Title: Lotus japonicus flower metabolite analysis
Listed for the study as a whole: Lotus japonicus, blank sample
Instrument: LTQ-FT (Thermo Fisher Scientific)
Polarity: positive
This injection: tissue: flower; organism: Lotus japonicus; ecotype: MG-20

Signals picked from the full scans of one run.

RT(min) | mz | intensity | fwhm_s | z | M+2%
31.77 | 284.207 | 3.1e4 | 8 | - | -
31.79 | 422.203 | 3.0e4 | 8 | 1 | -
31.85 | 843.258 | 3.0e4 | 9 | 1 | 9
31.88 | 249.206 | 3.2e4 | 8 | - | -
31.89 | 256.175 | 2.5e4 | 3 | - | -
31.94 | 207.159 | 3.0e4 | 3 | - | -
32.04 | 611.162 | 5.4e5 | 11 | 1 | 7
32.04 | 1222.324 | 6.1e4 | 9 | 1 | -
32.04 | 1243.303 | 2.6e4 | 9 | - | -
32.05 | 633.146 | 4.2e4 | 12 | 1 | -
32.07 | 1221.320 | 1.0e5 | 9 | - | -
32.09 | 630.140 | 3.2e4 | 2 | - | -
32.09 | 287.070 | 1.8e4 | 2 | - | -
32.11 | 271.187 | 2.9e4 | 2 | - | -
32.11 | 727.211 | 3.0e4 | 8 | 1 | -
32.12 | 481.095 | 2.3e4 | 2 | - | -
32.14 | 480.170 | 4.2e4 | 7 | 1 | -
32.17 | 1075.262 | 2.7e4 | 6 | 1 | -
32.23 | 300.202 | 2.4e4 | 2 | - | -
32.25 | 951.186 | 7.0e4 | 11 | 1 | 18
32.25 | 929.204 | 4.5e4 | 8 | 1 | -
32.26 | 465.104 | 7.4e5 | 11 | 1 | 3
32.26 | 946.230 | 1.6e5 | 9 | 1 | 15
32.26 | 487.086 | 4.2e4 | 15 | 1 | -
32.31 | 484.078 | 2.6e4 | 10 | - | -
32.48 | 451.088 | 2.1e5 | 10 | 1 | -
32.48 | 1094.269 | 2.0e4 | 8 | 1 | -
32.50 | 1077.242 | 2.1e4 | 9 | 1 | -
32.52 | 249.206 | 6.4e4 | 51 | - | -
32.54 | 1270.340 | 3.8e4 | 11 | 1 | -
32.55 | 1253.568 | 2.3e4 | 3 | - | -
32.58 | 627.158 | 5.2e5 | 14 | 1 | 7
32.58 | 642.206 | 1.9e4 | 9 | - | -
32.60 | 1253.313 | 4.6e4 | 12 | 1 | 23
32.60 | 1251.334 | 2.0e4 | 7 | - | -
32.65 | 649.139 | 6.1e4 | 13 | - | -
32.66 | 462.162 | 5.0e4 | 9 | 1 | -
32.66 | 445.135 | 4.1e4 | 9 | 1 | -
32.68 | 207.161 | 3.3e4 | 3 | - | -
32.69 | 271.188 | 2.4e4 | 3 | - | -
32.75 | 207.160 | 3.8e4 | 3 | - | -
32.91 | 680.250 | 2.2e4 | 9 | 1 | -
32.96 | 300.202 | 2.1e4 | 5 | - | -
32.98 | 256.176 | 2.0e4 | 3 | - | -
33.14 | 240.181 | 2.1e4 | 3 | - | -
33.24 | 951.186 | 5.1e4 | 8 | 1 | 17
33.24 | 929.204 | 3.1e4 | 7 | 1 | -
33.26 | 465.103 | 6.3e5 | 10 | 1 | 3
33.26 | 946.230 | 5.3e4 | 8 | 1 | 18
33.27 | 487.086 | 5.1e4 | 9 | 1 | -
33.34 | 1076.295 | 4.7e4 | 6 | 1 | 21
33.34 | 1081.251 | 2.2e4 | 6 | 1 | -
33.38 | 596.154 | 2.7e4 | 6 | - | -
33.39 | 617.151 | 7.9e4 | 2 | - | -
33.39 | 595.168 | 6.8e5 | 9 | 1 | 6
33.39 | 1206.360 | 7.9e4 | 6 | 1 | 23
33.39 | 1189.333 | 4.1e4 | 7 | 1 | 27
33.41 | 1211.315 | 2.5e4 | 8 | 1 | 23
33.45 | 1175.318 | 3.6e4 | 7 | 1 | 22
33.46 | 1192.342 | 2.2e4 | 8 | 1 | -
33.49 | 581.152 | 1.7e5 | 10 | 1 | 6
33.49 | 581.136 | 2.2e4 | 8 | - | -
33.51 | 300.202 | 2.2e4 | 3 | - | -
33.59 | 240.180 | 2.0e4 | 3 | - | -
33.60 | 641.173 | 2.1e5 | 10 | 1 | 7
33.60 | 641.152 | 2.7e4 | 10 | 1 | -
33.62 | 663.156 | 2.4e4 | 11 | - | -
33.76 | 207.159 | 3.8e4 | 3 | - | -
33.83 | 207.158 | 3.5e4 | 3 | - | -
33.91 | 481.099 | 2.7e4 | 17 | 1 | -
34.03 | 510.219 | 3.4e4 | 7 | 1 | -
34.11 | 911.726 | 2.0e4 | 12 | - | -
34.14 | 224.187 | 4.3e4 | 2 | - | -
34.14 | 207.161 | 2.8e4 | 2 | - | -
34.14 | 1206.359 | 7.2e4 | 12 | - | -
34.15 | 1189.268 | 5.7e4 | 3 | - | -
34.15 | 1189.332 | 1.3e5 | 11 | 1 | 26
34.16 | 595.167 | 1.2e6 | 12 | 1 | 6
34.16 | 596.153 | 4.3e4 | 12 | - | -
34.17 | 433.115 | 1.8e4 | 5 | - | -
34.19 | 1207.362 | 4.3e4 | 13 | 1 | -
34.20 | 911.223 | 2.2e4 | 12 | - | -
34.22 | 1211.314 | 4.4e4 | 14 | 1 | -
34.24 | 617.150 | 5.0e4 | 10 | - | -
34.28 | 617.130 | 5.0e4 | 3 | - | -
34.28 | 350.145 | 6.5e4 | 10 | 1 | -
34.28 | 367.172 | 2.1e4 | 10 | - | -
34.34 | 813.249 | 2.7e4 | 9 | 1 | -
34.40 | 297.097 | 3.3e4 | 10 | 1 | -
34.42 | 314.124 | 2.5e4 | 10 | - | -
34.50 | 633.146 | 4.9e4 | 7 | - | -
34.50 | 207.160 | 3.6e4 | 3 | - | -
34.51 | 1238.350 | 2.3e4 | 6 | 1 | 24
34.52 | 611.163 | 3.6e5 | 19 | 1 | 6
34.55 | 625.179 | 2.4e4 | 8 | - | -
34.59 | 617.149 | 1.9e4 | 12 | - | -
34.61 | 595.168 | 5.5e5 | 11 | 1 | 6
34.61 | 266.233 | 4.0e4 | 260 | - | -
34.61 | 596.154 | 2.0e4 | 6 | - | -
34.62 | 1189.333 | 1.4e5 | 9 | 1 | 22
34.65 | 249.206 | 3.8e4 | 35 | - | -
34.67 | 1205.329 | 3.1e4 | 14 | 1 | -
34.77 | 633.121 | 2.7e4 | 3 | - | -
34.79 | 374.145 | 4.0e4 | 9 | 1 | -
34.96 | 741.226 | 1.8e4 | 8 | 1 | -
35.00 | 252.085 | 7.0e4 | 4 | - | -
35.09 | 295.128 | 1.9e4 | 3 | - | -
35.14 | 565.157 | 2.8e5 | 10 | 1 | 6
35.15 | 587.139 | 2.3e4 | 10 | 1 | -
35.18 | 207.160 | 4.0e4 | 3 | - | -
35.21 | 599.199 | 1.3e5 | 10 | 1 | 7
35.26 | 207.158 | 2.9e4 | 3 | - | -
35.37 | 492.245 | 3.1e4 | 10 | 1 | -
35.42 | 240.181 | 1.9e4 | 3 | - | -
35.43 | 503.192 | 4.8e4 | 9 | 1 | -
35.45 | 538.229 | 8.3e4 | 9 | 1 | 4
35.51 | 249.206 | 3.4e4 | 51 | - | -
35.57 | 344.134 | 2.6e4 | 18 | 1 | -
35.59 | 741.227 | 9.9e4 | 8 | 1 | 9
35.65 | 327.108 | 7.1e4 | 11 | 1 | -
35.87 | 681.168 | 4.7e4 | 10 | 1 | 8
35.87 | 426.234 | 2.9e4 | 9 | 1 | -
35.88 | 271.188 | 2.4e4 | 5 | - | -
35.95 | 240.179 | 1.9e4 | 3 | - | -
35.97 | 252.217 | 2.5e4 | 314 | - | -
36.06 | 284.208 | 3.4e4 | 3 | - | -
36.12 | 249.206 | 3.8e4 | 12 | - | -
36.15 | 517.080 | 5.6e4 | 3 | - | -
36.17 | 517.097 | 3.7e4 | 34 | - | -
36.18 | 761.146 | 5.4e4 | 6 | 1 | -
36.18 | 266.233 | 3.5e4 | 79 | - | -
36.18 | 514.088 | 2.2e4 | 28 | - | -
36.20 | 300.203 | 2.2e4 | 2 | - | -
36.22 | 1008.702 | 2.0e4 | 10 | 2 | -
36.24 | 761.642 | 4.4e4 | 2 | - | -
36.24 | 989.226 | 3.6e5 | 11 | 1 | -
36.24 | 1011.208 | 9.0e4 | 14 | 1 | 19
36.26 | 495.114 | 1.2e6 | 14 | 1 | 4
36.27 | 991.232 | 6.1e4 | 10 | 1 | -
36.34 | 1008.199 | 3.3e4 | 11 | - | -
36.34 | 249.206 | 4.1e4 | 107 | - | -
36.35 | 827.266 | 3.0e4 | 12 | 1 | 10
36.35 | 857.277 | 2.8e4 | 9 | 1 | 13
36.48 | 761.146 | 3.1e4 | 8 | - | -
36.53 | 1483.340 | 1.9e4 | 9 | 1 | 42
36.54 | 444.224 | 2.5e4 | 10 | - | -
36.60 | 207.160 | 3.4e4 | 2 | - | -
36.62 | 848.287 | 1.9e4 | 8 | 1 | -
36.66 | 690.321 | 4.0e4 | 8 | 1 | -
36.66 | 319.139 | 2.0e4 | 9 | - | -
36.67 | 354.176 | 1.5e5 | 10 | 1 | -
36.67 | 359.132 | 2.5e4 | 10 | 1 | -
36.69 | 256.177 | 1.8e4 | 3 | - | -
36.89 | 284.207 | 2.9e4 | 14 | - | -
36.94 | 327.108 | 2.8e4 | 9 | - | -
37.02 | 294.264 | 5.7e4 | 339 | - | -
37.02 | 1065.256 | 2.0e4 | 7 | 1 | -
37.05 | 1157.344 | 7.4e4 | 11 | 1 | 25
37.05 | 266.233 | 3.8e4 | 150 | - | -
37.09 | 579.173 | 8.9e5 | 15 | 1 | 6
37.11 | 224.185 | 4.1e4 | 2 | - | -
37.14 | 1044.278 | 9.9e4 | 16 | 1 | -
37.15 | 465.093 | 1.3e5 | 4 | - | -
37.16 | 207.159 | 3.7e4 | 2 | - | -
37.17 | 1043.274 | 1.9e5 | 17 | - | -
37.22 | 300.204 | 2.1e4 | 4 | - | -
37.27 | 207.161 | 3.6e4 | 2 | - | -
37.27 | 929.204 | 1.0e5 | 27 | 1 | -
37.30 | 721.238 | 1.9e4 | 8 | - | -
37.32 | 716.128 | 2.1e4 | 17 | 2 | -
37.38 | 465.104 | 1.4e6 | 28 | 1 | 4
37.42 | 465.093 | 1.5e5 | 8 | - | -
37.43 | 1393.308 | 3.5e4 | 13 | 1 | 33
37.48 | 946.231 | 2.6e4 | 13 | - | -
37.49 | 951.187 | 5.6e4 | 22 | 1 | 18
37.52 | 487.086 | 3.8e4 | 16 | 1 | -
37.52 | 484.078 | 1.8e4 | 8 | - | -
37.59 | 300.203 | 2.8e4 | 2 | - | -
37.66 | 207.159 | 3.9e4 | 3 | - | -
37.71 | 256.175 | 1.8e4 | 3 | - | -
37.79 | 580.099 | 1.8e4 | 13 | - | -
37.81 | 720.130 | 2.8e4 | 11 | 2 | -
37.81 | 1159.194 | 2.4e4 | 13 | - | -
37.82 | 281.066 | 5.6e4 | 14 | 1 | -
37.96 | 538.230 | 2.5e4 | 10 | 1 | -
37.98 | 818.291 | 2.2e4 | 11 | - | -
38.01 | 207.159 | 3.0e4 | 3 | - | -
38.03 | 249.206 | 3.4e4 | 7 | - | -
38.04 | 300.201 | 3.8e4 | 3 | - | -
38.09 | 879.133 | 2.0e4 | 13 | 1 | -
38.11 | 578.152 | 1.5e5 | 11 | 1 | 6
38.11 | 858.213 | 7.7e4 | 10 | 1 | 12
38.11 | 298.093 | 4.2e4 | 13 | - | -
38.11 | 583.108 | 2.1e4 | 11 | - | -
38.15 | 863.263 | 2.6e4 | 11 | 1 | -
38.17 | 207.160 | 3.2e4 | 3 | - | -
38.18 | 841.281 | 1.9e5 | 13 | 1 | 13
38.24 | 501.102 | 6.2e4 | 12 | - | -
38.28 | 480.123 | 1.4e5 | 12 | - | -
38.29 | 974.262 | 1.3e5 | 8 | 1 | 17
38.31 | 479.119 | 6.0e5 | 12 | - | -
38.31 | 979.217 | 6.8e4 | 10 | 1 | 14
38.31 | 481.125 | 2.1e4 | 12 | - | -
38.31 | 957.235 | 2.0e4 | 7 | 1 | -
38.40 | 207.160 | 2.8e4 | 3 | - | -
38.47 | 300.065 | 2.8e4 | 2 | - | -
38.52 | 490.229 | 5.0e4 | 9 | 1 | -
38.65 | 667.300 | 8.2e4 | 9 | 1 | 8
38.68 | 624.231 | 9.9e4 | 10 | 1 | -
38.70 | 629.185 | 2.5e4 | 7 | - | -
38.71 | 373.223 | 2.6e4 | 10 | - | -
38.72 | 589.194 | 7.1e4 | 11 | 1 | 7
38.75 | 1088.331 | 2.5e4 | 8 | 1 | -
38.77 | 929.167 | 2.1e4 | 2 | - | -
38.80 | 951.186 | 3.3e4 | 10 | - | -
38.82 | 465.104 | 5.3e5 | 11 | 1 | 3
38.82 | 946.230 | 5.1e4 | 9 | 1 | 18
38.82 | 929.203 | 5.0e4 | 8 | 1 | 15
38.83 | 536.235 | 2.0e4 | 10 | 1 | -
38.90 | 487.086 | 3.2e4 | 14 | - | -
39.09 | 207.158 | 3.7e4 | 3 | - | -
39.10 | 328.104 | 2.4e4 | 3 | - | -
39.12 | 501.101 | 4.2e4 | 9 | 1 | -
39.13 | 479.119 | 5.1e5 | 10 | 1 | 3
39.15 | 667.301 | 3.6e4 | 10 | 1 | -
39.15 | 979.217 | 3.4e4 | 7 | 1 | -
39.15 | 974.262 | 2.7e4 | 7 | 1 | -
39.18 | 479.936 | 1.5e5 | 2 | - | -
39.20 | 388.161 | 7.2e4 | 10 | 1 | -
39.21 | 949.207 | 2.5e4 | 7 | 1 | -
39.23 | 944.252 | 2.8e4 | 6 | 1 | -
39.24 | 388.156 | 9.0e4 | 2 | - | -
39.25 | 284.207 | 2.9e4 | 2 | - | -
39.25 | 285.057 | 2.7e4 | 3 | - | -
39.27 | 207.160 | 3.0e4 | 2 | - | -
39.28 | 300.202 | 1.9e4 | 2 | - | -
39.31 | 914.240 | 1.4e5 | 8 | 1 | 14
39.31 | 919.196 | 7.2e4 | 9 | 1 | 16
39.32 | 449.109 | 7.2e5 | 11 | 1 | 3
39.35 | 471.080 | 5.8e4 | 6 | - | -
39.37 | 471.091 | 6.9e4 | 12 | 1 | -
39.46 | 746.311 | 2.2e4 | 7 | 1 | -
39.57 | 366.176 | 5.2e4 | 11 | 1 | -
39.58 | 252.217 | 2.8e4 | 9 | - | -
39.67 | 435.093 | 9.6e5 | 13 | 1 | 3
39.67 | 886.209 | 8.7e4 | 14 | 1 | 13
39.69 | 869.182 | 7.2e4 | 11 | - | -
39.69 | 891.164 | 4.6e4 | 14 | 1 | 15
39.71 | 224.184 | 4.2e4 | 2 | - | -
39.71 | 870.186 | 3.4e4 | 8 | - | -
39.72 | 457.075 | 3.7e4 | 19 | - | -
39.72 | 454.067 | 2.2e4 | 11 | - | -
39.76 | 207.159 | 3.2e4 | 2 | - | -
39.81 | 479.119 | 4.1e4 | 9 | 1 | -
39.85 | 434.886 | 4.0e5 | 2 | - | -
39.93 | 284.207 | 2.7e4 | 7 | - | -
40.08 | 471.091 | 6.7e4 | 12 | - | -
40.08 | 256.175 | 2.1e4 | 3 | - | -
40.10 | 249.206 | 4.1e4 | 316 | 1 | -
40.11 | 479.120 | 2.2e4 | 11 | 1 | -
40.12 | 449.108 | 6.8e5 | 11 | 1 | 3
40.12 | 914.239 | 6.8e4 | 10 | 1 | 16
40.12 | 919.195 | 5.5e4 | 11 | 1 | 16
40.16 | 207.159 | 3.6e4 | 2 | - | -
40.20 | 471.078 | 5.9e4 | 3 | - | -
40.45 | 479.120 | 6.4e4 | 8 | 1 | -
40.49 | 692.134 | 4.0e4 | 3 | - | -
40.53 | 919.196 | 3.8e4 | 15 | 1 | -
40.55 | 897.214 | 6.7e4 | 12 | 1 | 15
40.55 | 914.241 | 2.0e4 | 12 | 1 | -
40.56 | 1345.321 | 2.4e4 | 6 | 1 | -
40.57 | 449.108 | 1.1e6 | 14 | 1 | 3
40.57 | 595.168 | 1.9e4 | 10 | - | -
40.57 | 916.188 | 1.8e4 | 11 | 2 | -
40.65 | 207.159 | 3.3e4 | 2 | - | -
40.81 | 207.161 | 3.5e4 | 3 | - | -
40.86 | 207.158 | 4.4e4 | 3 | - | -
40.93 | 240.182 | 2.3e4 | 3 | - | -
41.05 | 449.108 | 1.7e5 | 11 | 1 | -
41.20 | 207.159 | 4.2e4 | 3 | - | -
41.41 | 207.161 | 3.1e4 | 3 | - | -
41.85 | 252.217 | 5.3e4 | 31 | - | -
41.88 | 224.186 | 3.7e4 | 18 | - | -
41.90 | 225.190 | 3.7e4 | 3 | - | -
41.93 | 207.158 | 1.3e5 | 3 | - | -
42.01 | 419.098 | 2.1e5 | 10 | 1 | 2
42.01 | 441.080 | 2.2e4 | 13 | - | -
42.10 | 328.235 | 1.9e4 | 3 | - | -
42.14 | 207.161 | 6.9e4 | 5 | - | -
42.23 | 207.158 | 5.8e4 | 3 | - | -
42.41 | 419.264 | 6.6e4 | 10 | 1 | -
42.41 | 441.246 | 2.0e4 | 11 | 1 | -
42.59 | 207.159 | 5.7e4 | 3 | - | -
42.69 | 207.158 | 4.8e4 | 3 | - | -
42.84 | 207.159 | 5.1e4 | 5 | - | -
42.89 | 207.159 | 4.8e4 | 3 | - | -
43.04 | 463.124 | 3.0e4 | 11 | 1 | -
43.10 | 459.223 | 1.9e4 | 11 | 1 | -
43.12 | 207.161 | 4.5e4 | 3 | - | -
43.27 | 804.389 | 2.6e4 | 7 | 1 | -
43.30 | 515.119 | 3.7e4 | 4 | - | -
43.30 | 510.162 | 8.4e4 | 11 | 1 | -
43.30 | 331.082 | 4.4e4 | 10 | 1 | -
43.30 | 493.135 | 2.1e4 | 10 | 1 | -
43.32 | 1254.627 | 1.9e4 | 14 | 1 | -
43.33 | 972.280 | 2.2e4 | 7 | 1 | -
43.35 | 249.206 | 4.0e4 | 115 | - | -
43.35 | 1253.622 | 2.7e4 | 14 | - | -
43.36 | 301.071 | 4.0e4 | 10 | 1 | -
43.38 | 480.151 | 8.6e4 | 10 | 1 | -
43.39 | 482.261 | 4.0e4 | 10 | 1 | -
43.44 | 271.187 | 2.6e4 | 3 | - | -
43.98 | 207.159 | 4.7e4 | 3 | - | -
43.99 | 433.114 | 2.6e5 | 10 | 1 | 3
44.24 | 240.180 | 2.1e4 | 4 | - | -
44.26 | 542.355 | 3.2e4 | 9 | 1 | -
44.93 | 271.188 | 2.5e4 | 6 | - | -
45.20 | 207.160 | 4.2e4 | 3 | - | -
45.30 | 266.233 | 3.7e4 | 665 | - | -
45.31 | 1262.096 | 1.6e5 | 3 | 1 | -
45.32 | 631.800 | 8.1e4 | 13 | 1 | -
45.33 | 1263.600 | 6.5e4 | 13 | - | -
45.36 | 1280.118 | 2.3e4 | 2 | - | -
45.36 | 1270.609 | 2.1e4 | 9 | - | -
45.36 | 1261.594 | 2.4e5 | 13 | 1 | -
45.36 | 631.298 | 1.1e5 | 13 | 1 | -
45.36 | 1264.603 | 1.9e4 | 13 | - | -
45.36 | 650.273 | 1.8e4 | 13 | 2 | -
45.37 | 207.158 | 4.6e4 | 3 | - | -
45.37 | 249.206 | 4.0e4 | 286 | - | -
45.37 | 1283.576 | 2.2e4 | 13 | - | -
45.38 | 1262.107 | 1.7e5 | 3 | - | -
45.38 | 1263.090 | 6.4e4 | 3 | - | -
45.43 | 271.190 | 2.9e4 | 3 | - | -
45.80 | 207.159 | 4.8e4 | 3 | - | -
46.12 | 207.160 | 4.1e4 | 4 | - | -
46.25 | 1251.606 | 4.5e4 | 11 | 1 | 25
46.32 | 525.328 | 4.4e4 | 10 | 1 | -
46.47 | 252.217 | 2.4e4 | 129 | - | -
46.47 | 651.304 | 5.9e4 | 10 | 1 | 8
46.50 | 207.158 | 4.9e4 | 3 | - | -
46.54 | 224.183 | 5.9e4 | 3 | - | -
46.57 | 207.160 | 4.2e4 | 3 | - | -
46.79 | 240.181 | 2.1e4 | 3 | - | -
46.94 | 240.181 | 1.9e4 | 3 | - | -
47.21 | 207.160 | 4.5e4 | 3 | - | -
47.36 | 240.179 | 1.9e4 | 3 | - | -
47.47 | 252.217 | 2.6e4 | 153 | - | -
47.47 | 468.317 | 2.2e4 | 10 | 1 | -
47.52 | 207.161 | 3.4e4 | 3 | - | -
47.85 | 207.160 | 3.4e4 | 3 | - | -
47.96 | 240.180 | 1.9e4 | 3 | - | -
48.10 | 207.158 | 4.0e4 | 6 | - | -
48.21 | 284.206 | 3.0e4 | 3 | - | -
48.36 | 240.181 | 1.9e4 | 3 | - | -
48.68 | 207.160 | 3.7e4 | 3 | - | -
49.08 | 207.160 | 4.6e4 | 3 | - | -
49.29 | 554.318 | 3.8e4 | 10 | 1 | -
49.31 | 537.292 | 2.1e4 | 10 | 1 | -
49.44 | 207.160 | 3.2e4 | 3 | - | -
49.48 | 362.135 | 5.2e4 | 11 | 1 | -
49.48 | 379.162 | 3.0e4 | 12 | 1 | -
49.89 | 224.187 | 5.8e4 | 4 | - | -
